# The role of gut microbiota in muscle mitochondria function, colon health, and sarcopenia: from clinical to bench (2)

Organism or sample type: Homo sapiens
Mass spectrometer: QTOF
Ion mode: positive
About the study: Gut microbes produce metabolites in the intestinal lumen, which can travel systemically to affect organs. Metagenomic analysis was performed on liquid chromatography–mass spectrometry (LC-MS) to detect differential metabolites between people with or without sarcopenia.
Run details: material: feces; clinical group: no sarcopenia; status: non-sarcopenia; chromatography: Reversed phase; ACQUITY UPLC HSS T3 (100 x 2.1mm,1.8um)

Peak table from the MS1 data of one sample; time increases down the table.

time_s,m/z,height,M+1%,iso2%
296,333.2,1.4e3,-,-
297,647.3,1.1e3,34,-
298,983.5,2.1e3,42,-
298,463.3,1.6e3,26,-
298,815.5,1.1e3,43,-
298,869.5,9.3e2,-,-
298,978.6,9.0e2,-,-
298,755.4,5.9e2,-,-
298,519.2,5.8e2,-,-
298,467.3,7.2e2,-,-
298,136.1,4.3e2,-,-
299,980.6,9.6e2,-,-
299,817.5,7.4e2,-,-
299,871.5,7.4e2,-,-
299,612.3,5.3e2,-,-
299,334.2,3.0e2,-,-
300,429.3,2.4e3,28,-
300,465.3,1.6e3,25,-
300,929.6,1.1e3,47,-
300,982.6,7.5e2,-,-
300,411.3,6.5e2,-,-
300,1003.5,5.6e2,-,-
300,611.3,1.6e3,-,-
300,521.2,1.2e3,24,-
300,340.2,7.9e2,-,-
301,624.3,3.4e2,-,-
301,677.3,5.8e2,-,-
302,433.3,9.1e2,-,-
302,491.3,5.9e2,-,-
302,448.3,5.4e2,-,-
302,209.2,3.4e2,-,-
302,623.3,1.0e3,-,-
302,272.1,9.5e2,-,-
302,346.2,7.3e2,-,-
303,347.2,4.6e2,-,-
303,89.1,4.4e2,-,-
303,279.2,4.2e2,-,-
303,293.1,3.1e2,-,-
304,422.1,9.3e2,-,-
304,295.2,3.5e2,-,-
304,251.1,2.7e2,-,-
304,375.3,5.9e2,-,-
305,452.3,1.0e3,-,-
305,961.5,8.0e2,-,-
305,463.3,6.2e2,-,-
305,999.5,5.4e2,-,-
305,445.3,4.8e2,-,-
305,405.2,3.6e2,-,-
305,621.3,1.8e3,46,-
305,381.3,4.9e2,-,-
305,560.3,3.1e2,-,-
306,367.2,8.0e2,-,-
306,381.2,3.7e2,-,-
306,320.3,3.5e2,-,-
306,113.1,2.9e2,-,-
306,309.2,6.3e2,-,-
306,107.1,3.8e2,-,-
306,351.2,3.5e2,-,-
306,193.1,2.6e2,-,-
307,414.3,5.4e2,-,-
307,235.1,5.1e2,-,-
307,432.3,4.5e2,-,-
307,325.2,4.3e2,-,-
307,253.1,3.9e2,-,-
307,547.3,1.7e3,28,-
307,375.2,4.8e2,-,-
307,251.1,3.2e2,-,-
307,336.3,3.0e2,-,-
308,196.1,5.3e2,-,-
308,181.1,2.8e2,-,-
308,181.0,1.0e3,-,-
308,207.2,3.0e2,-,-
309,322.2,3.2e2,-,-
309,329.1,1.7e3,-,-
309,306.1,1.1e3,-,-
309,162.0,9.9e2,-,-
309,98.1,6.2e2,-,-
309,349.2,5.4e2,-,-
309,563.4,5.0e2,-,-
309,345.1,4.0e2,-,-
309,267.2,3.6e2,-,-
310,114.1,4.4e2,-,-
310,213.1,3.5e2,-,-
310,489.3,5.7e2,-,-
310,349.2,4.7e2,-,-
310,607.3,3.5e2,-,-
311,467.3,1.4e3,-,-
311,266.1,2.7e2,-,-
311,94.0,4.2e2,-,-
312,309.2,6.3e2,-,-
312,265.1,3.7e2,-,-
312,281.2,3.5e2,-,-
312,621.3,2.1e3,-,-
312,710.4,1.0e3,39,-
312,163.1,7.5e2,-,-
312,225.1,5.2e2,-,-
312,369.2,3.7e2,-,-
312,186.1,3.1e2,-,-
312,339.0,2.7e2,-,-
313,295.2,1.4e3,-,-
313,424.3,6.3e2,-,-
313,237.1,5.6e2,-,-
313,728.4,5.2e2,-,-
313,750.4,2.3e3,34,-
313,255.2,7.1e2,-,-
313,577.3,4.2e2,-,-
313,95.1,3.2e2,-,-
314,257.0,1.1e3,-,-
314,229.1,3.6e2,-,-
315,561.2,6.8e2,-,-
315,224.1,4.8e2,-,-
315,251.2,4.5e2,-,-
315,265.2,3.9e2,-,-
315,105.0,3.8e2,-,-
315,130.2,3.2e2,-,-
315,561.3,4.5e2,-,-
315,347.1,4.2e2,-,-
316,432.3,1.1e3,-,-
316,290.2,5.6e2,-,-
316,342.2,4.6e2,-,-
316,281.2,4.2e2,-,-
316,511.3,3.8e2,-,-
316,329.1,2.0e3,21,-
316,124.1,6.6e2,-,-
316,315.2,5.2e2,-,-
317,409.2,2.3e3,18,29
317,249.1,9.3e2,-,-
317,296.1,8.0e2,-,-
317,231.1,7.7e2,-,-
317,266.1,5.3e2,-,-
317,351.2,4.7e2,-,-
317,200.2,4.4e2,-,-
317,377.2,3.1e2,-,-
317,407.1,3.9e2,-,-
317,445.2,3.2e2,-,-
317,181.1,3.0e2,-,-
318,293.2,5.4e2,-,-
318,291.1,4.0e2,-,-
318,397.1,1.2e3,-,-
318,101.9,1.2e3,-,-
319,211.1,7.6e2,-,-
319,364.3,2.1e3,22,-
319,229.1,3.2e2,-,-
320,357.2,2.1e3,18,-
320,405.2,8.7e2,-,-
320,271.0,8.6e2,-,-
320,232.1,8.1e2,-,-
320,343.2,5.8e2,-,-
320,265.2,4.2e2,-,-
320,375.2,4.0e2,-,-
320,195.0,2.3e3,-,-
320,361.1,8.6e2,-,-
320,230.0,5.7e2,-,-
320,617.3,3.5e2,-,-
320,527.1,3.4e2,-,-
321,189.0,2.1e3,-,-
321,437.1,4.9e2,-,-
321,347.2,3.9e2,-,-
321,448.3,3.8e2,-,-
321,547.3,2.0e3,39,-
321,607.3,1.4e3,45,-
321,587.3,9.4e2,-,-
321,481.3,4.0e2,-,-
322,95.1,3.2e2,-,-
323,295.2,2.5e2,-,-
324,467.3,9.6e2,-,-
324,609.4,4.6e2,-,-
324,305.2,4.1e2,-,-
324,290.3,2.1e3,18,-
324,216.2,3.4e2,-,-
325,367.2,2.0e3,-,-
325,579.3,2.0e3,29,-
325,345.2,4.5e2,-,-
325,339.0,2.9e2,-,-
325,327.2,3.6e2,-,-
326,309.2,6.6e2,-,-
326,360.2,4.8e2,-,-
326,251.2,4.6e2,-,-
327,273.2,3.7e2,-,-
327,425.3,3.4e2,-,-
327,315.2,3.2e2,-,-
328,265.2,6.3e2,-,-
328,100.0,3.6e2,-,-
328,577.3,3.5e2,-,-
328,83.0,2.9e2,-,-
328,130.2,2.8e2,-,-
328,225.2,2.8e2,-,-
328,95.1,3.3e2,-,-
329,105.0,3.7e2,-,-
329,107.1,3.6e2,-,-
329,263.0,3.4e2,-,-
330,375.1,1.1e3,-,-
330,337.2,5.1e2,-,-
330,369.2,3.2e2,-,-
331,490.3,1.3e3,-,-
331,365.2,8.7e2,-,-
331,411.2,3.3e2,-,-
331,240.1,6.4e2,-,-
331,419.2,5.9e2,-,-
331,91.1,3.4e2,-,-
333,581.4,8.6e2,44,-
333,195.1,5.6e2,-,-
333,577.3,3.2e2,-,-
333,655.4,2.9e2,-,-
333,489.1,1.5e3,-,-
333,209.2,5.8e2,-,-
333,491.2,5.2e2,-,-
333,626.4,3.4e2,-,-
333,502.3,3.3e2,-,-
333,611.3,3.1e2,-,-
334,283.2,4.4e2,-,-
334,561.3,4.3e2,-,-
334,237.1,4.0e2,-,-
334,288.1,3.9e2,-,-
334,95.1,3.7e2,-,-
334,547.4,2.9e2,-,-
334,267.2,6.3e2,-,-
334,379.3,5.9e2,-,-
334,241.1,3.4e2,-,-
335,81.1,5.6e2,-,-
335,239.2,5.2e2,-,-
335,295.2,3.4e2,-,-
335,193.1,3.2e2,-,-
335,251.1,1.3e3,-,-
335,229.1,5.1e2,-,-
335,225.2,2.8e2,-,-
336,337.2,5.1e2,-,-
336,407.2,2.6e2,-,-
337,500.2,4.4e2,-,-
337,235.1,3.5e2,-,-
338,369.2,1.8e3,-,-
338,130.0,9.3e2,-,-
338,293.2,3.8e2,-,-
339,295.2,5.3e2,-,-
339,450.2,4.3e2,-,-
339,107.1,3.7e2,-,-
339,353.2,2.9e2,-,-
339,427.3,1.6e3,26,-
339,265.2,7.8e2,-,-
339,347.2,5.5e2,-,-
339,351.2,5.3e2,-,-
339,311.2,3.8e2,-,-
339,378.2,2.9e2,-,-
340,163.1,6.8e2,-,-
340,396.3,6.0e2,-,-
340,307.2,5.1e2,-,-
340,95.1,4.6e2,-,-
340,300.2,3.8e2,-,-
340,213.1,2.6e2,-,-
340,414.2,5.0e2,-,-
340,295.2,4.4e2,-,-
340,279.2,3.7e2,-,-
340,580.4,3.2e2,-,-
341,83.0,3.0e2,-,-
341,318.2,4.6e2,-,-
341,502.3,3.5e2,-,-
342,515.2,6.2e2,-,-
342,581.4,3.0e2,-,-
342,94.0,3.0e2,-,-
342,130.2,2.7e2,-,-
342,241.2,3.1e2,-,-
342,263.0,3.0e2,-,-
343,309.2,7.2e2,-,-
343,269.2,3.4e2,-,-
343,318.3,1.5e3,-,-
343,383.3,5.3e2,-,-
343,89.1,3.5e2,-,-
343,247.2,3.1e2,-,-
344,365.1,1.6e3,19,-
344,251.2,3.5e2,-,-
344,267.2,4.5e2,-,-
345,204.1,5.7e2,-,-
345,309.2,4.4e2,-,-
345,307.2,4.1e2,-,-
345,105.0,4.0e2,-,-
345,223.2,3.3e2,-,-
345,281.2,3.3e2,-,-
345,321.3,3.3e2,-,-
346,158.0,3.0e2,-,-
346,365.2,4.3e2,-,-
347,611.3,3.4e2,-,-
347,244.2,1.5e3,-,-
347,95.1,3.6e2,-,-
347,100.0,2.8e2,-,-
348,266.2,2.2e3,-,-
348,227.2,5.9e2,-,-
348,130.2,3.2e2,-,-
349,545.2,7.2e2,-,-
349,342.2,2.6e2,-,-
349,437.2,2.6e2,-,-
349,400.4,2.3e3,25,-
350,429.3,7.4e2,-,-
350,318.3,6.1e2,-,-
350,382.2,1.2e3,-,-
351,393.2,2.5e2,-,-
351,303.1,7.8e2,-,-
351,474.2,4.8e2,-,-
351,94.0,3.9e2,-,-
351,547.4,3.1e2,-,-
352,591.2,1.0e3,37,-
352,613.2,6.9e2,-,-
353,231.2,4.7e2,-,-
353,573.2,4.1e2,-,-
354,159.0,3.7e2,-,-
355,158.0,2.7e2,-,-
356,263.0,3.8e2,-,-
356,213.1,3.6e2,-,-
357,259.1,2.2e3,-,-
357,611.3,8.8e2,40,-
357,267.2,5.2e2,-,-
357,427.2,3.4e2,-,-
357,130.2,3.2e2,-,-
357,563.4,3.1e2,-,-
357,95.1,3.0e2,-,-
358,633.3,3.8e2,-,-
358,265.2,7.8e2,-,-
358,107.1,3.2e2,-,-
358,379.3,3.0e2,-,-
359,267.2,1.2e3,-,-
359,392.4,5.1e2,-,-
359,309.2,4.4e2,-,-
359,300.2,3.3e2,-,-
359,249.2,1.5e3,-,-
359,285.2,5.4e2,-,-
359,303.2,4.8e2,-,-
359,281.2,3.1e2,-,-
360,545.2,1.9e3,32,-
360,295.2,7.1e2,-,-
360,360.2,3.7e2,-,-
361,361.2,1.3e3,-,-
361,355.2,6.8e2,-,-
361,241.1,3.5e2,-,-
361,283.2,3.4e2,-,-
361,298.3,1.5e3,-,-
361,487.3,5.1e2,-,-
361,347.2,4.6e2,-,-
361,465.3,3.9e2,-,-
361,561.3,3.5e2,-,-
361,339.0,3.3e2,-,-
361,482.3,3.0e2,-,-
362,332.3,5.0e2,-,-
362,95.1,4.9e2,-,-
362,367.2,4.0e2,-,-
362,353.2,3.1e2,-,-
362,265.2,7.0e2,-,-
362,305.2,5.8e2,-,-
362,545.3,2.7e2,-,-
363,275.1,3.9e2,-,-
363,491.3,3.1e2,-,-
363,297.2,1.8e3,-,-
363,150.1,8.0e2,-,-
363,269.1,4.9e2,-,-
363,349.2,4.6e2,-,-
363,547.4,3.9e2,-,-
363,593.3,3.2e2,-,-
364,363.2,1.3e3,-,-
364,277.2,1.1e3,-,-
364,279.2,3.4e2,-,-
364,341.2,3.3e2,-,-
365,359.1,5.0e2,-,-
365,81.1,3.8e2,-,-
365,267.2,3.5e2,-,-
365,300.2,3.4e2,-,-
365,195.1,3.0e2,-,-
366,409.1,9.1e2,-,-
366,427.3,4.1e2,-,-
366,442.3,3.9e2,-,-
366,381.3,4.4e2,-,-
366,411.1,4.1e2,-,-
366,514.2,3.4e2,-,-
366,293.2,3.0e2,-,-
367,247.2,1.0e3,-,-
367,335.2,5.8e2,-,-
367,392.4,4.6e2,-,-
367,253.2,3.2e2,-,-
367,158.0,2.9e2,-,-
367,542.3,5.4e2,-,-
367,463.3,5.0e2,-,-
368,603.2,9.1e2,-,-
368,481.1,6.1e2,-,-
368,311.2,3.5e2,-,-
368,476.1,3.3e2,-,-
368,221.2,3.3e2,-,-
369,363.2,1.4e3,-,-
369,512.3,4.8e2,-,-
369,365.2,4.7e2,-,-
369,517.3,4.3e2,-,-
370,263.2,3.7e2,-,-
370,281.2,3.6e2,-,-
370,424.1,4.4e2,-,-
371,355.2,5.6e2,-,-
371,298.3,1.1e3,-,-
372,180.1,1.3e3,-,-
372,412.3,5.4e2,-,-
372,347.2,3.3e2,-,-
373,243.1,1.7e3,-,-
373,613.2,1.6e3,31,-
373,573.2,9.6e2,40,-
373,589.3,7.7e2,46,-
373,145.1,4.6e2,-,-
